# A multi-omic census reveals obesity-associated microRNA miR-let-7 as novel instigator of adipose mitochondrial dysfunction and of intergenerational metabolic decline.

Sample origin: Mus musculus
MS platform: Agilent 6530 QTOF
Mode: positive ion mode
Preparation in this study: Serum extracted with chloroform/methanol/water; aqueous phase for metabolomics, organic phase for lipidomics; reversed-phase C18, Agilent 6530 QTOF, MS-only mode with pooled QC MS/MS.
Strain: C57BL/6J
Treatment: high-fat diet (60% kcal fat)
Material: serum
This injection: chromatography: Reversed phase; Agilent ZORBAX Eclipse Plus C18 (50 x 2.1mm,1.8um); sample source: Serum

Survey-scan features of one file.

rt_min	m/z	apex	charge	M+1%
4.33	136.054	1.3e3	-	-
4.33	1002.782	9.0e2	2	129
4.33	100.156	8.9e2	-	-
4.33	149.987	8.5e2	-	-
4.33	147.078	7.3e2	-	-
4.33	267.140	7.2e2	-	-
4.34	453.235	3.1e3	1	33
4.34	668.852	1.8e3	3	112
4.34	114.088	1.7e3	-	-
4.34	802.623	1.6e3	-	-
4.34	179.991	1.4e3	-	-
4.34	97.969	1.2e3	-	-
4.34	669.351	1.0e3	-	-
4.34	172.957	9.2e2	-	-
4.34	663.263	8.5e2	-	-
4.34	1003.036	7.6e2	-	-
4.35	375.153	1.6e3	-	-
4.35	802.225	1.1e3	-	-
4.35	803.032	1.1e3	-	-
4.35	311.152	7.2e2	-	-
4.35	180.992	7.2e2	-	-
4.35	106.086	1.9e3	-	-
4.35	90.507	1.1e3	-	-
4.35	239.148	9.2e2	-	-
4.35	190.106	7.8e2	-	-
4.35	641.286	7.5e2	-	-
4.36	276.064	3.8e3	-	-
4.36	42.034	1.5e3	-	-
4.36	61.039	9.6e2	-	-
4.36	283.168	7.3e2	-	-
4.36	765.378	2.6e3	1	42
4.36	231.108	1.1e3	-	-
4.36	116.977	1.0e3	-	-
4.37	344.681	3.7e3	-	-
4.37	369.154	1.1e3	-	-
4.37	125.059	1.0e3	-	-
4.37	709.282	8.9e2	-	-
4.37	84.961	8.0e2	-	-
4.37	65.019	7.0e2	-	-
4.37	401.275	2.1e3	-	-
4.37	167.014	1.5e3	-	-
4.37	136.054	1.2e3	-	-
4.37	194.137	1.1e3	-	-
4.38	289.131	2.7e3	-	-
4.38	386.203	2.7e3	-	-
4.38	188.070	2.3e3	-	-
4.38	861.437	1.1e3	-	-
4.38	423.755	9.9e2	-	-
4.38	581.281	9.0e2	-	-
4.38	312.141	6.9e2	-	-
4.38	76.040	3.7e3	-	-
4.38	453.209	3.1e3	-	-
4.38	391.160	2.7e3	1	20
4.38	284.169	2.6e3	-	-
4.38	428.189	2.4e3	-	-
4.38	221.103	1.2e3	-	-
4.38	345.991	1.1e3	-	-
4.38	421.171	8.9e2	-	-
4.38	382.220	7.3e2	-	-
4.39	415.255	3.9e3	-	-
4.39	385.762	2.2e3	-	-
4.39	257.101	1.7e3	-	-
4.39	223.094	7.7e2	-	-
4.40	356.192	4.3e3	-	-
4.40	105.036	2.1e3	-	-
4.40	134.062	1.9e3	-	-
4.40	308.964	1.5e3	-	-
4.40	257.980	1.4e3	-	-
4.40	131.929	8.8e2	-	-
4.40	339.162	7.4e2	-	-
4.40	178.122	1.4e3	-	-
4.40	349.987	1.4e3	-	-
4.40	156.044	1.1e3	-	-
4.41	114.127	2.7e3	-	-
4.41	367.193	1.7e3	-	-
4.41	145.045	1.1e3	-	-
4.41	77.040	9.8e2	-	-
4.41	262.164	8.7e2	-	-
4.41	821.880	7.0e2	-	-
4.41	358.182	3.9e3	-	-
4.41	732.376	2.6e3	1	37
4.41	813.898	2.2e3	2	95
4.41	737.333	1.9e3	1	34
4.41	479.685	1.3e3	2	72
4.41	261.092	1.2e3	-	-
4.41	715.354	1.1e3	-	-
4.41	61.040	7.5e2	-	-
4.42	60.046	3.2e3	-	-
4.42	813.890	2.9e3	2	71
4.42	175.036	2.0e3	-	-
4.42	267.043	1.8e3	-	-
4.42	83.061	1.3e3	-	-
4.42	543.588	9.0e2	-	-
4.42	553.582	8.8e2	-	-
4.42	65.019	7.9e2	-	-
4.42	572.718	7.1e2	-	-
4.42	429.231	2.7e3	-	-
4.42	334.223	9.4e2	-	-
4.42	553.910	8.1e2	-	-
4.42	226.014	7.5e2	-	-
